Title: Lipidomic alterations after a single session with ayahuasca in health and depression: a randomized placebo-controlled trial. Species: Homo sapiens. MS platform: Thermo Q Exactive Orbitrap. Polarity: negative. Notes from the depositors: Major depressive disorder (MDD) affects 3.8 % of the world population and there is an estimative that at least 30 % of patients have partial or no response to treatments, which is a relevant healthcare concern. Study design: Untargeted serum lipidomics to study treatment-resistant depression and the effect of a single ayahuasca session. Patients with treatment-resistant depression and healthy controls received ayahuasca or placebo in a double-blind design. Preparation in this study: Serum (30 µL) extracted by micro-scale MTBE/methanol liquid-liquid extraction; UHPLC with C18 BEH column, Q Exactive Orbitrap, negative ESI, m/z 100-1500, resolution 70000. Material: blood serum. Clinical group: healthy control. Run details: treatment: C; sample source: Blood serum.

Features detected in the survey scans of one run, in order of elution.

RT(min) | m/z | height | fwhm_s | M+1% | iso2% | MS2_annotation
11.35 | 803.6446 | 1.8e6 | 18 | 60 | 32 |
11.35 | 686.5695 | 1.5e6 | 4 | - | - |
11.35 | 841.5905 | 1.0e6 | 6 | 65 | 46 |
11.35 | 857.6155 | 9.4e5 | 15 | 67 | 30 |
11.35 | 979.6047 | 8.7e5 | 10 | 69 | 35 |
11.35 | 799.5538 | 8.2e5 | 8 | 46 | 51 |
11.35 | 1113.5690 | 7.9e5 | 4 | - | - |
11.35 | 866.6092 | 7.5e5 | 17 | 78 | - |
11.35 | 633.6555 | 6.3e5 | 6 | 45 | - |
11.35 | 806.6186 | 5.8e5 | 19 | 60 | - |
11.35 | 619.3004 | 5.6e5 | 9 | - | - |
11.35 | 962.5547 | 5.1e5 | 18 | 96 | - |
11.44 | 699.6151 | 5.7e5 | 15 | - | - |
11.46 | 675.7027 | 5.3e5 | 6 | 41 | - |
11.47 | 197.0487 | 1.2e7 | 131 | 6 | - | C6H13O5S-
11.59 | 198.0481 | 6.3e5 | 82 | - | - |
11.62 | 421.2995 | 9.8e5 | 98 | - | - |
11.68 | 778.5877 | 3.5e6 | 3 | - | - |
11.68 | 540.3217 | 3.0e6 | 3 | - | - |
11.68 | 686.5692 | 2.6e6 | 3 | 37 | - |
11.68 | 618.2986 | 1.3e6 | 3 | - | - |
11.68 | 670.5746 | 8.0e5 | 7 | - | - |
11.68 | 591.3190 | 7.5e5 | 3 | - | - |
11.68 | 661.5486 | 6.3e5 | 7 | - | - |
11.72 | 393.2679 | 7.9e5 | 98 | - | - |
11.74 | 155.0714 | 6.9e5 | 108 | - | - |
11.76 | 403.1973 | 5.2e5 | 86 | - | - |
11.77 | 421.2029 | 5.7e5 | 112 | - | - |
11.80 | 423.3845 | 7.7e5 | 72 | - | - |
11.80 | 241.1446 | 6.4e5 | 92 | - | - |
11.80 | 415.2340 | 5.5e5 | 99 | - | - |
11.81 | 417.2125 | 1.0e6 | 106 | - | - |
11.81 | 185.1547 | 7.8e5 | 116 | - | - |
11.82 | 201.1133 | 7.9e5 | 112 | - | - |
11.83 | 337.2362 | 1.3e6 | 121 | - | - |
11.84 | 300.2627 | 6.4e5 | 98 | - | - |
11.84 | 178.1238 | 5.6e5 | 76 | - | - |
11.86 | 271.1190 | 7.0e5 | 89 | - | - |
11.86 | 389.1821 | 5.1e5 | 84 | - | - |
11.87 | 683.5948 | 1.0e6 | 81 | 53 | - |
11.87 | 299.1498 | 6.8e5 | 106 | - | - |
11.88 | 393.1713 | 1.1e6 | 117 | - | - |
11.88 | 313.1651 | 9.7e5 | 107 | - | - |
11.88 | 186.1136 | 5.1e5 | 110 | - | - |
11.89 | 540.3216 | 1.8e6 | 4 | 27 | - |
11.89 | 686.5691 | 1.7e6 | 4 | 48 | - |
11.89 | 315.1452 | 6.8e5 | 101 | - | - |
11.89 | 618.2984 | 6.3e5 | 6 | - | - |
11.90 | 215.0926 | 9.8e5 | 119 | - | - |
11.90 | 373.1869 | 7.0e5 | 95 | - | - |
11.93 | 401.2183 | 6.1e5 | 102 | - | - |
11.94 | 281.2487 | 9.8e5 | 96 | - | - |
11.94 | 192.1395 | 5.2e5 | 93 | - | - |
11.95 | 241.1083 | 9.0e5 | 121 | - | - |
11.95 | 381.3375 | 8.6e5 | 91 | - | - |
11.95 | 387.2028 | 6.3e5 | 85 | - | - |
11.97 | 213.1497 | 1.8e6 | 109 | - | - |
11.97 | 217.1082 | 6.2e5 | 111 | - | - |
11.97 | 339.3267 | 5.2e5 | 72 | - | - |
11.98 | 255.1968 | 1.7e6 | 99 | - | - |
11.98 | 339.2904 | 1.0e6 | 87 | 30 | - |
11.99 | 431.2287 | 6.7e5 | 97 | - | - |
12.00 | 124.9914 | 1.0e7 | 42 | - | - |
12.00 | 379.1552 | 5.8e5 | 104 | - | - |
12.00 | 317.1969 | 5.0e5 | 100 | - | - |
12.01 | 185.0820 | 6.4e5 | 96 | - | - |
12.03 | 365.2672 | 1.6e6 | 135 | - | - |
12.03 | 243.1238 | 7.1e5 | 108 | - | - |
12.04 | 227.2017 | 3.1e6 | 102 | - | - | C14H27O2-
12.04 | 297.2800 | 6.3e5 | 94 | - | - |
12.04 | 375.2028 | 5.4e5 | 93 | - | - |
12.05 | 144.0454 | 6.2e5 | 116 | - | - |
12.05 | 465.4311 | 5.2e5 | 70 | - | - |
12.09 | 269.2488 | 1.6e6 | 93 | - | - |
12.09 | 213.1861 | 1.2e6 | 102 | - | - |
12.09 | 329.1607 | 6.8e5 | 106 | - | - |
12.10 | 257.1397 | 8.1e5 | 93 | - | - |
12.10 | 228.2050 | 5.7e5 | 72 | - | - |
12.10 | 285.2073 | 5.7e5 | 89 | - | - |
12.11 | 283.2644 | 1.8e7 | 117 | 19 | 2 |
12.11 | 255.2331 | 1.4e7 | 121 | 17 | - |
12.12 | 297.2436 | 2.1e6 | 97 | - | - |
12.12 | 407.1869 | 1.2e6 | 121 | - | - |
12.13 | 253.2174 | 5.0e5 | 70 | - | - |
12.15 | 241.2174 | 2.5e6 | 104 | - | - | C15H29O2-
12.15 | 311.2956 | 5.6e5 | 78 | - | - |
12.17 | 271.2282 | 6.5e5 | 83 | - | - |
12.18 | 369.3011 | 6.4e5 | 91 | - | - |
12.18 | 305.1607 | 5.0e5 | 72 | - | - |
12.19 | 299.2592 | 3.0e6 | 113 | - | - |
12.19 | 185.1184 | 5.7e5 | 79 | - | - |
12.19 | 225.1135 | 4.9e5 | 85 | - | - |
12.21 | 171.1027 | 1.6e6 | 127 | - | - | C9H15O3-
12.21 | 243.1602 | 5.2e5 | 105 | - | - |
12.22 | 171.1391 | 2.4e6 | 151 | - | - |
12.22 | 143.0713 | 7.5e5 | 127 | - | - |
12.23 | 357.1920 | 6.1e5 | 91 | - | - |
12.23 | 331.1764 | 5.6e5 | 91 | - | - |
12.25 | 311.1688 | 1.4e7 | 114 | - | - | C17H27O3S-
12.25 | 339.1999 | 7.1e6 | 116 | - | - |
12.25 | 199.1704 | 1.9e6 | 128 | - | - | C12H23O2-
12.25 | 259.1552 | 6.2e5 | 97 | - | - |
12.25 | 226.1450 | 5.5e5 | 96 | - | - |
12.25 | 242.1763 | 5.2e5 | 125 | - | - |
12.27 | 199.0977 | 7.1e5 | 103 | - | - |
12.28 | 298.1566 | 1.1e6 | 93 | - | - |
12.28 | 331.1400 | 6.0e5 | 106 | - | - |
12.29 | 312.1722 | 2.6e6 | 108 | - | - |
12.29 | 293.1760 | 1.6e6 | 111 | - | - |
12.32 | 317.1606 | 8.2e5 | 104 | - | - |
12.32 | 345.1556 | 5.7e5 | 118 | - | - |
12.33 | 297.1531 | 5.8e6 | 108 | - | - |
12.33 | 359.1715 | 6.7e5 | 114 | - | - |
12.34 | 326.1878 | 2.7e6 | 105 | - | - |
12.34 | 327.2541 | 6.0e5 | 91 | - | - |
12.38 | 341.1960 | 6.6e5 | 68 | - | - |
12.40 | 340.2032 | 1.6e6 | 108 | - | - |
12.40 | 273.1346 | 8.4e5 | 122 | - | - |
12.41 | 137.0275 | 6.2e5 | 46 | - | - |
12.44 | 325.1843 | 1.4e7 | 109 | - | - | C18H29O3S-
12.45 | 124.9914 | 1.1e7 | 33 | - | - |
12.45 | 139.0071 | 1.5e6 | 104 | - | - | C3H7O4S-
12.45 | 279.0393 | 8.7e5 | 129 | - | - |
12.45 | 269.2124 | 7.9e5 | 93 | - | - |
12.50 | 265.1481 | 2.5e6 | 104 | - | - |
12.52 | 239.0962 | 1.0e6 | 81 | - | - |
12.52 | 275.1502 | 4.9e5 | 99 | - | - |
12.56 | 659.5505 | 2.8e6 | 3 | 44 | 29 |
12.56 | 686.5692 | 2.4e6 | 3 | 46 | - |
12.56 | 670.5743 | 6.9e5 | 9 | - | - |
12.56 | 643.5550 | 5.6e5 | 4 | - | - |
12.57 | 185.0278 | 1.7e6 | 109 | - | - | C8H9O3S-
12.57 | 327.1804 | 8.7e5 | 98 | - | - |
12.57 | 405.2679 | 6.4e5 | 56 | - | - |
12.58 | 207.0122 | 2.0e6 | 118 | - | - |
12.64 | 112.9857 | 5.0e6 | 119 | - | - |
12.67 | 124.9914 | 1.2e7 | 29 | 3 | - |
12.67 | 686.5696 | 1.9e6 | 3 | 45 | - |
12.67 | 775.6127 | 9.6e5 | 3 | - | - |
12.68 | 259.1188 | 5.3e5 | 115 | - | - |
12.75 | 126.9872 | 5.7e5 | 111 | - | - |
12.76 | 257.1032 | 5.3e5 | 122 | - | - |
12.88 | 204.0000 | 6.1e5 | 55 | - | - |
12.95 | 210.9500 | 1.6e6 | 15 | - | - |
12.95 | 129.0194 | 6.3e5 | 48 | - | - |
12.99 | 209.9491 | 1.5e7 | 15 | - | - |
12.99 | 182.9301 | 1.4e6 | 15 | - | - |
12.99 | 248.0801 | 5.8e5 | 87 | - | - |
13.01 | 171.8887 | 5.3e5 | 17 | - | - |
13.03 | 211.9467 | 2.0e6 | 14 | - | - |
13.03 | 184.9273 | 6.4e5 | 14 | - | - |
13.03 | 409.1637 | 5.1e5 | 34 | - | - |
13.05 | 273.0983 | 7.0e5 | 13 | - | - |
13.05 | 198.9077 | 6.3e5 | 19 | - | - |
13.07 | 483.3101 | 1.1e6 | 28 | 37 | - |
13.10 | 188.0354 | 7.1e5 | 14 | - | - |
13.11 | 168.9141 | 9.2e5 | 28 | - | - |
13.13 | 204.9939 | 5.1e5 | 19 | - | - |
13.14 | 380.0328 | 5.1e5 | 10 | - | - |
13.15 | 209.9491 | 3.3e7 | 2 | - | - |
13.15 | 124.9914 | 8.5e6 | 6 | - | - |
13.15 | 468.2818 | 8.0e6 | 19 | 26 | 6 |
13.15 | 540.3217 | 2.7e6 | 3 | 30 | - |
13.15 | 225.9267 | 2.5e6 | 3 | - | - |
13.15 | 513.3024 | 2.0e6 | 12 | 30 | 35 |
13.15 | 686.5691 | 1.9e6 | 3 | 38 | - |
13.15 | 618.2986 | 1.7e6 | 3 | 45 | - |
13.15 | 158.9755 | 1.6e6 | 79 | - | - |
13.15 | 778.5874 | 1.3e6 | 4 | - | - |
13.15 | 510.3286 | 1.3e6 | 3 | 28 | - |
13.15 | 245.1030 | 9.8e5 | 22 | - | - |
13.15 | 591.2800 | 9.7e5 | 6 | 30 | 40 |
13.15 | 775.6133 | 8.4e5 | 4 | 51 | - |
13.15 | 184.9274 | 8.2e5 | 4 | - | - |
13.15 | 355.0106 | 8.1e5 | 19 | - | - |
13.15 | 670.5742 | 6.6e5 | 2 | - | - |
13.15 | 489.2480 | 5.6e5 | 6 | - | - |
13.16 | 441.2632 | 1.1e7 | 21 | 24 | 36 |
13.16 | 115.9208 | 1.2e6 | 48 | - | - |
13.17 | 202.9969 | 1.0e6 | 25 | - | - |
13.19 | 466.3099 | 5.6e6 | 26 | - | - |
13.19 | 353.0137 | 1.5e6 | 22 | 26 | - |
13.19 | 519.2793 | 9.8e5 | 15 | 31 | - |
13.19 | 195.9331 | 8.8e5 | 38 | - | - |
13.19 | 170.9112 | 5.7e5 | 31 | - | - |
13.20 | 159.0662 | 1.2e6 | 98 | - | - |
13.20 | 143.0349 | 6.6e5 | 17 | - | - |
13.20 | 229.1080 | 6.5e5 | 106 | - | - |
13.21 | 269.0885 | 1.4e6 | 99 | - | - |
13.21 | 173.0455 | 1.0e6 | 81 | - | - |
13.22 | 362.9818 | 8.3e5 | 14 | - | - |
13.22 | 280.9793 | 6.9e5 | 12 | - | - |
13.23 | 469.0292 | 7.4e5 | 11 | - | - |
13.23 | 137.0275 | 7.4e5 | 16 | - | - |
13.25 | 116.9725 | 3.1e6 | 22 | - | - |
13.25 | 118.9695 | 1.1e6 | 20 | - | - |
13.25 | 121.9441 | 9.5e5 | 32 | - | - |
13.25 | 520.9705 | 7.3e5 | 13 | - | - |
13.25 | 143.0211 | 7.2e5 | 25 | - | - |
13.26 | 141.0169 | 7.5e7 | 41 | - | - |
